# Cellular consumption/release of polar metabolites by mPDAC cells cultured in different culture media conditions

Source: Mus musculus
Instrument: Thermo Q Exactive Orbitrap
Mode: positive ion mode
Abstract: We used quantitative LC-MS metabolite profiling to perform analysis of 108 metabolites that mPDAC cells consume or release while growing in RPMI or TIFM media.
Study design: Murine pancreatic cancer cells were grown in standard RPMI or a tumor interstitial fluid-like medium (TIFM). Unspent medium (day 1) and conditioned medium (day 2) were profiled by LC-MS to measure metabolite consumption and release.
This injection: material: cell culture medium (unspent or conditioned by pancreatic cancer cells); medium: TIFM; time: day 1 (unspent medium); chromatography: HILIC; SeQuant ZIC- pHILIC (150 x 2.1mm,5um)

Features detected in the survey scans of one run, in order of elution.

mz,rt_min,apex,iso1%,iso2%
259.117,14.62,3.3e5,-,-
225.103,14.62,2.4e5,-,-
159.497,14.62,2.3e5,-,-
637.989,14.62,1.5e5,-,-
294.448,14.62,1.3e5,-,-
76.031,14.62,1.3e5,-,-
662.517,14.62,1.0e5,-,-
92.482,14.62,9.8e4,-,-
184.731,14.62,9.7e4,-,-
144.157,14.62,9.4e4,-,-
90.091,14.62,8.7e4,-,-
411.562,14.62,8.3e4,-,-
424.000,14.62,8.3e4,-,-
213.094,14.62,8.3e4,-,-
469.809,14.62,8.2e4,-,-
128.709,14.62,8.0e4,-,-
395.816,14.62,7.6e4,-,-
107.608,14.62,7.4e4,-,-
97.533,14.62,6.8e4,-,-
119.962,14.62,6.5e4,-,-
74.540,14.62,6.4e4,-,-
125.920,14.62,5.7e4,-,-
80.151,14.62,5.2e4,-,-
74.079,14.64,7.2e5,-,-
121.088,14.64,4.1e5,-,-
424.028,14.64,1.9e5,-,-
865.317,14.64,1.5e5,-,-
753.796,14.64,1.2e5,-,-
250.889,14.64,1.1e5,-,-
188.459,14.64,1.1e5,-,-
168.123,14.64,9.9e4,-,-
232.650,14.64,8.7e4,-,-
130.864,14.64,8.5e4,-,-
224.282,14.64,8.3e4,-,-
287.218,14.64,8.2e4,-,-
149.338,14.64,7.9e4,-,-
297.961,14.64,7.9e4,-,-
74.852,14.64,7.6e4,-,-
104.427,14.64,7.2e4,-,-
90.043,14.64,6.9e4,-,-
119.329,14.64,6.8e4,-,-
99.431,14.64,6.6e4,-,-
72.699,14.64,5.9e4,-,-
86.032,14.64,5.9e4,-,-
78.099,14.64,5.7e4,-,-
85.222,14.64,5.3e4,-,-
98.842,14.64,4.8e4,-,-
182.146,14.65,5.9e5,-,-
179.133,14.65,4.9e5,-,-
262.144,14.65,1.3e5,-,-
130.107,14.65,1.3e5,-,-
176.117,14.65,1.1e5,-,-
160.181,14.65,1.1e5,-,-
225.129,14.65,1.0e5,-,-
256.783,14.65,9.5e4,-,-
133.074,14.65,9.2e4,-,-
163.109,14.65,8.9e4,-,-
141.667,14.65,6.5e4,-,-
93.018,14.65,6.2e4,-,-
94.785,14.65,6.0e4,-,-
86.420,14.65,5.7e4,-,-
159.441,14.67,1.1e5,-,-
162.562,14.67,7.9e4,-,-
138.027,14.67,7.5e4,-,-
79.115,14.67,6.7e4,-,-
74.079,14.69,7.7e5,-,-
181.153,14.69,6.0e5,-,-
203.121,14.69,5.6e5,-,-
181.114,14.69,3.8e5,-,-
350.413,14.69,9.4e4,-,-
245.196,14.69,7.8e4,-,-
360.175,14.69,7.7e4,-,-
81.562,14.69,7.7e4,-,-
152.946,14.69,6.5e4,-,-
144.066,14.69,5.8e4,-,-
93.019,14.69,5.5e4,-,-
82.647,14.69,5.5e4,-,-
163.129,14.71,2.2e5,-,-
638.003,14.71,2.0e5,-,-
392.228,14.71,1.6e5,-,-
523.461,14.71,1.3e5,-,-
165.625,14.71,9.2e4,-,-
158.611,14.71,8.0e4,-,-
88.784,14.71,5.7e4,-,-
553.821,14.73,1.3e5,-,-
188.446,14.73,1.1e5,-,-
638.344,14.73,6.9e4,-,-
506.437,14.73,6.9e4,-,-
85.206,14.73,6.4e4,-,-
71.804,14.73,4.6e4,-,-
181.203,14.75,2.1e5,-,-
424.007,14.75,2.1e5,-,-
271.362,14.75,1.0e5,-,-
138.044,14.75,6.9e4,-,-
138.092,14.75,6.4e4,-,-
150.225,14.75,5.1e4,-,-
115.018,14.75,4.9e4,-,-
85.231,14.75,4.0e4,-,-
181.165,14.77,4.0e5,-,-
181.077,14.77,1.5e5,-,-
